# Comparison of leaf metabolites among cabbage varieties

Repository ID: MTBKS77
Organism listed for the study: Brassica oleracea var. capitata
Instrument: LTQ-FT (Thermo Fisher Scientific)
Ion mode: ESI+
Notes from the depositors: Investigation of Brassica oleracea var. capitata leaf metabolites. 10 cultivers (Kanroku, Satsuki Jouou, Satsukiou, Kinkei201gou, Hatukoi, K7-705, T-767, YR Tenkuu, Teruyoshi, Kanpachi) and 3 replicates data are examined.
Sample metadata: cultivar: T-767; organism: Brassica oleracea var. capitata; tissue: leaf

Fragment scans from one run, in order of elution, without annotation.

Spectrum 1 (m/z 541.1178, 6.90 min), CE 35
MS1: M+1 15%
Ion m/z | RelativeIntensity
343.8807 | 54
369.3269 | 8
412.2313 | 9
418.2335 | 7
423.7017 | 6
460.6729 | 100
523.0805 | 6

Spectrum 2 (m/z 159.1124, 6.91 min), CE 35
Ion m/z | RelativeIntensity
131.1694 | 10
141.0729 | 100
142.1073 | 14

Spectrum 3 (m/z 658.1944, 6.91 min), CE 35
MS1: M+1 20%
Ion m/z | RelativeIntensity
244.2782 | 22
373.4377 | 100
414.9755 | 33
448.1420 | 20
496.0815 | 36
568.3328 | 91
569.0146 | 43
574.3755 | 25
640.1888 | 85

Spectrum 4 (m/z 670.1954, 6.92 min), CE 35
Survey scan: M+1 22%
Ion m/z | RelativeIntensity
320.9593 | 62
332.3713 | 16
346.3226 | 13
456.2613 | 54
479.2834 | 45
541.8590 | 34
614.1795 | 100

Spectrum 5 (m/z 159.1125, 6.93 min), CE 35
Ion m/z | RelativeIntensity
127.0768 | 5
131.1084 | 8
141.0474 | 100
142.1608 | 9

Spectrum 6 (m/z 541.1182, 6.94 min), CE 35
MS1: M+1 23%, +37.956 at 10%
Ion m/z | RelativeIntensity
182.0599 | 11
216.9236 | 5
243.0060 | 6
298.9483 | 7
321.0485 | 8
336.9010 | 12
339.2328 | 31
343.8885 | 61
348.7632 | 5
361.3169 | 10
372.0306 | 9
377.9681 | 7
379.1392 | 11
410.1263 | 5
411.9857 | 32
460.7521 | 100
473.0577 | 5
477.3745 | 6

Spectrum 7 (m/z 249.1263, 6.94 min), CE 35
Ion m/z | RelativeIntensity
118.1393 | 100
173.1020 | 11

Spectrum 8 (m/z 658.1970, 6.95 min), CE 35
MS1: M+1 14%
Ion m/z | RelativeIntensity
332.8830 | 5
397.9687 | 11
415.7928 | 4
448.1461 | 6
477.7947 | 100
482.8738 | 5
496.0198 | 7
527.1337 | 6
625.3936 | 6
639.9256 | 4

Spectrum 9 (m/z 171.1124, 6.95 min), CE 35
Ion m/z | RelativeIntensity
125.0610 | 8
139.1093 | 100
153.1799 | 31

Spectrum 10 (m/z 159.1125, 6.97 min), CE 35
Ion m/z | RelativeIntensity
103.0828 | 4
115.1234 | 6
127.1579 | 6
131.1548 | 11
141.0341 | 100
142.0478 | 15

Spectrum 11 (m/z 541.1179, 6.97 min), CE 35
Ion m/z | RelativeIntensity
181.9089 | 26
209.9165 | 12
238.9209 | 11
298.8293 | 10
315.2153 | 21
339.1385 | 100
339.8384 | 31
344.0554 | 81
372.2624 | 10
379.2056 | 17
391.3562 | 19
408.9537 | 59
411.2278 | 11
412.1899 | 30
424.1235 | 24
466.3713 | 53
472.7215 | 13
480.1592 | 4
497.7208 | 16
523.6628 | 9

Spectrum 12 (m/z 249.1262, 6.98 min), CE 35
Ion m/z | RelativeIntensity
115.0561 | 34
120.1267 | 4
173.1642 | 100
174.9593 | 8
231.0700 | 15

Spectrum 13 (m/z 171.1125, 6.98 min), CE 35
Ion m/z | RelativeIntensity
89.1221 | 100
139.0643 | 78
153.1233 | 25
154.0928 | 7

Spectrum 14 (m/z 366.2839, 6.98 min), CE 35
Ion m/z | RelativeIntensity
117.9604 | 5
173.0633 | 5
204.0436 | 9
236.9505 | 5
249.0368 | 100
276.2258 | 9
322.0032 | 7
333.8033 | 5
348.1223 | 6
349.0280 | 4

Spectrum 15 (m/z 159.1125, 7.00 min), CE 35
Ion m/z | RelativeIntensity
115.1493 | 4
117.1547 | 5
127.1582 | 6
138.0781 | 6
141.0885 | 100

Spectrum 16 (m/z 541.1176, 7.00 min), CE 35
Ion m/z | RelativeIntensity
182.0349 | 8
226.1224 | 15
339.3096 | 38
340.0804 | 4
343.7883 | 71
350.0331 | 17
361.3809 | 9
376.9838 | 4
379.1440 | 63
412.0388 | 34
423.8094 | 40
443.0404 | 41
460.6740 | 100
479.9584 | 10
512.2011 | 15
523.2014 | 45
525.8242 | 33

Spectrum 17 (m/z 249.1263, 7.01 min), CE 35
Ion m/z | RelativeIntensity
115.0800 | 17
117.0220 | 8
118.1131 | 100
173.0593 | 56
230.8953 | 8

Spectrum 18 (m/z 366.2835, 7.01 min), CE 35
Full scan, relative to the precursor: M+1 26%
Ion m/z | RelativeIntensity
203.1996 | 6
204.1271 | 4
237.0223 | 7
249.0753 | 100

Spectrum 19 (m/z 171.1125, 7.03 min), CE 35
Ion m/z | RelativeIntensity
99.1364 | 5
125.1120 | 19
129.1451 | 5
139.1457 | 100
141.0831 | 9
143.1044 | 8
153.1157 | 50
154.1688 | 12

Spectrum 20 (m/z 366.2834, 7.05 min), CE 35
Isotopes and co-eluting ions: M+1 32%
Ion m/z | RelativeIntensity
173.1559 | 9
203.1100 | 4
237.1730 | 4
249.1322 | 100
321.9971 | 4
349.1543 | 4

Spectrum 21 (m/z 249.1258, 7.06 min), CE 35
Ion m/z | RelativeIntensity
117.0928 | 12
173.0595 | 100
175.1102 | 7
231.1748 | 14

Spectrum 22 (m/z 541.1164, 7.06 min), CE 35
Ion m/z | RelativeIntensity
182.1071 | 76
219.0833 | 11
298.3354 | 15
333.2458 | 38
343.6564 | 60
344.3334 | 39
360.8802 | 55
362.0674 | 23
364.1181 | 11
364.8456 | 40
400.4457 | 23
407.1226 | 79
423.4343 | 23
460.7911 | 13
491.5103 | 35
505.0334 | 17
523.0422 | 100
524.1933 | 59

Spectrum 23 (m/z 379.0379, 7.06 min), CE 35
Ion m/z | RelativeIntensity
309.9929 | 31
311.0555 | 100

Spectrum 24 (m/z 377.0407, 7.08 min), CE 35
Ion m/z | RelativeIntensity
307.9847 | 33
308.9958 | 100

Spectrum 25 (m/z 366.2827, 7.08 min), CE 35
Ion m/z | RelativeIntensity
175.0667 | 7
185.2187 | 16
186.1265 | 9
203.1543 | 6
204.1965 | 20
219.1653 | 16
232.1969 | 4
237.1586 | 12
249.0110 | 100
249.9090 | 4
259.0408 | 7
276.0670 | 14
278.0976 | 5
320.3868 | 5
321.6729 | 21
322.3630 | 17
334.2723 | 6
348.2105 | 14

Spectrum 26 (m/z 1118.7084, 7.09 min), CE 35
Ion m/z | RelativeIntensity
648.2382 | 35
666.2263 | 100
667.6766 | 100

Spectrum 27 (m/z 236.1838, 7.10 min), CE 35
Ion m/z | RelativeIntensity
86.1203 | 100

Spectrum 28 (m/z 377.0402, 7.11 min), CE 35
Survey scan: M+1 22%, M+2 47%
Ion m/z | RelativeIntensity
307.9921 | 32
308.9876 | 100

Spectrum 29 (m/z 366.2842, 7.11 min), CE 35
Ion m/z | RelativeIntensity
203.1849 | 4
204.1344 | 14
218.9957 | 5
237.2538 | 4
249.1241 | 100
322.0937 | 9

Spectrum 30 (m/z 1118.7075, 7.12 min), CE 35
Ion m/z | RelativeIntensity
638.5933 | 43
928.4619 | 58
1059.5034 | 100

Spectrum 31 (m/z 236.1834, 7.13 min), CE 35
Ion m/z | RelativeIntensity
151.1281 | 9
166.1019 | 100
179.1391 | 5
180.0750 | 7
190.0580 | 6
208.1481 | 6
218.0435 | 10

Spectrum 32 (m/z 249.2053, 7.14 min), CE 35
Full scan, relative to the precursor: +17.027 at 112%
Ion m/z | RelativeIntensity
115.0363 | 33
117.0798 | 17
118.1264 | 47
173.2017 | 100
175.0016 | 8
231.0296 | 12

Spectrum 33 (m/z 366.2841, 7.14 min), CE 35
Ion m/z | RelativeIntensity
203.1143 | 8
204.2047 | 6
237.0854 | 9
249.1776 | 100
321.8762 | 11
348.0293 | 7

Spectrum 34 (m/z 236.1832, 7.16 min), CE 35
Ion m/z | RelativeIntensity
151.1811 | 8
166.1901 | 100
218.1162 | 13
221.2506 | 5

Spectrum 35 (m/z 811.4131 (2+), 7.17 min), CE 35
Ion m/z | RelativeIntensity
666.0761 | 11
680.0991 | 49
680.8985 | 9
722.6696 | 11
728.1349 | 4
736.5611 | 100
737.4684 | 19
787.8180 | 10
788.5493 | 12
793.2071 | 7
801.6630 | 4
1065.4858 | 8
1066.4814 | 4
1164.5625 | 15
1165.5823 | 12
1221.6831 | 6
1222.5991 | 4

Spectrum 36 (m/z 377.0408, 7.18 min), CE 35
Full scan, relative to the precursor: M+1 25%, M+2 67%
Ion m/z | RelativeIntensity
307.9958 | 31
308.9772 | 100

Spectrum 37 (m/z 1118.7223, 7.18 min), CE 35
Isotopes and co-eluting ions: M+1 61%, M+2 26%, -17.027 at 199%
Ion m/z | RelativeIntensity
679.3856 | 100

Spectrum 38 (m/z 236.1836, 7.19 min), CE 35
Ion m/z | RelativeIntensity
151.1175 | 17
159.1667 | 8
166.1076 | 100
207.9364 | 6
218.1499 | 10
218.9303 | 4
227.2356 | 4

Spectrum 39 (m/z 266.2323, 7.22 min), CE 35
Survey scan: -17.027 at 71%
Ion m/z | RelativeIntensity
138.0451 | 5
166.1730 | 5
166.9790 | 12
174.0457 | 6
177.0557 | 9
195.0730 | 4
202.0603 | 62
203.1065 | 6
220.9820 | 5
223.1979 | 9
230.0764 | 7
236.0658 | 9
237.9736 | 100
239.0918 | 12
248.0141 | 34
249.0734 | 35
251.2486 | 9
257.0405 | 4

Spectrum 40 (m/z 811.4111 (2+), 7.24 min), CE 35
Ion m/z | RelativeIntensity
666.0612 | 16
679.8312 | 30
680.5402 | 55
722.6752 | 18
736.2917 | 55
737.0228 | 100
737.9305 | 8
787.8943 | 12
788.6430 | 19
793.2441 | 7
793.9423 | 4
801.7467 | 5
1065.4655 | 11
1066.5686 | 7
1164.4351 | 20
1165.5042 | 19
1166.5443 | 5
1221.6333 | 5
1222.6028 | 7

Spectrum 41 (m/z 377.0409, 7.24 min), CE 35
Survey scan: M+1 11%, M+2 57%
Ion m/z | RelativeIntensity
308.0262 | 42
308.9880 | 100

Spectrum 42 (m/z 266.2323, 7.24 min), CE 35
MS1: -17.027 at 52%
Ion m/z | RelativeIntensity
166.1079 | 12
166.9660 | 10
174.0359 | 7
175.2018 | 5
201.9754 | 53
203.2250 | 8
220.1864 | 5
223.0373 | 6
230.0478 | 5
231.1571 | 5
236.0944 | 4
238.0487 | 100
239.0497 | 6
248.1149 | 21
249.0421 | 5
250.0360 | 10
251.0636 | 34

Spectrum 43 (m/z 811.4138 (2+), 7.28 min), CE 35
Ion m/z | RelativeIntensity
666.0878 | 14
679.8625 | 19
680.5051 | 35
722.8997 | 15
727.8318 | 4
736.6598 | 100
737.4941 | 16
787.8059 | 5
788.5281 | 13
793.1725 | 6
794.0865 | 5
1065.5471 | 7
1066.4929 | 5
1164.5525 | 14
1165.6340 | 9

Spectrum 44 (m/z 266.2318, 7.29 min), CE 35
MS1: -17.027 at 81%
Ion m/z | RelativeIntensity
138.1484 | 4
160.0766 | 6
166.0195 | 11
167.0934 | 9
202.1185 | 32
220.2147 | 5
238.0034 | 100
239.1467 | 5
248.2181 | 17
249.1866 | 6
250.0700 | 5
251.0173 | 21

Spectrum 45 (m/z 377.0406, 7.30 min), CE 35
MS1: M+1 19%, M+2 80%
Ion m/z | RelativeIntensity
308.0107 | 30
309.0057 | 100

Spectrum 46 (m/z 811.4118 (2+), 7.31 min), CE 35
Ion m/z | RelativeIntensity
666.1938 | 12
679.8041 | 26
680.5153 | 30
722.6707 | 12
736.6325 | 100
737.5014 | 24
788.1959 | 18
788.9641 | 7
793.2166 | 8
801.7328 | 7
994.4661 | 5
1065.4509 | 8
1066.5072 | 5
1164.5214 | 14
1165.5361 | 13
1221.5696 | 7
1222.6479 | 7

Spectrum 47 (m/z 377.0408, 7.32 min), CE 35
Ion m/z | RelativeIntensity
307.9690 | 30
308.9780 | 100

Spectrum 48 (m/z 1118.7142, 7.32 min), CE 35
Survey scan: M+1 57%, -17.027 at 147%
Ion m/z | RelativeIntensity
648.3568 | 66
766.4249 | 81
880.7825 | 100
918.4729 | 30
919.8206 | 26

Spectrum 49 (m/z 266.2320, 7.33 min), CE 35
Ion m/z | RelativeIntensity
136.0795 | 8
167.1578 | 5
174.0164 | 12
195.1968 | 6
202.0629 | 62
207.2051 | 5
223.1144 | 10
225.0160 | 4
235.8767 | 5
238.0170 | 100
248.1966 | 23
249.2147 | 22
250.0729 | 11
251.0594 | 23

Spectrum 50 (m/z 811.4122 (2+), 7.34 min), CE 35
Ion m/z | RelativeIntensity
666.1375 | 11
679.7796 | 23
680.5361 | 34
722.3782 | 6
723.0400 | 8
727.7046 | 5
736.6000 | 100
737.5057 | 21
788.1807 | 19
789.2192 | 5
793.9651 | 5
802.2389 | 5
1065.4976 | 6
1164.5316 | 12
1165.5474 | 10
1166.5986 | 5
1221.5699 | 5
1222.6023 | 5

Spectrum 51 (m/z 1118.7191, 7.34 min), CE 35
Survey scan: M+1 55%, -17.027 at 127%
Ion m/z | RelativeIntensity
681.6570 | 100
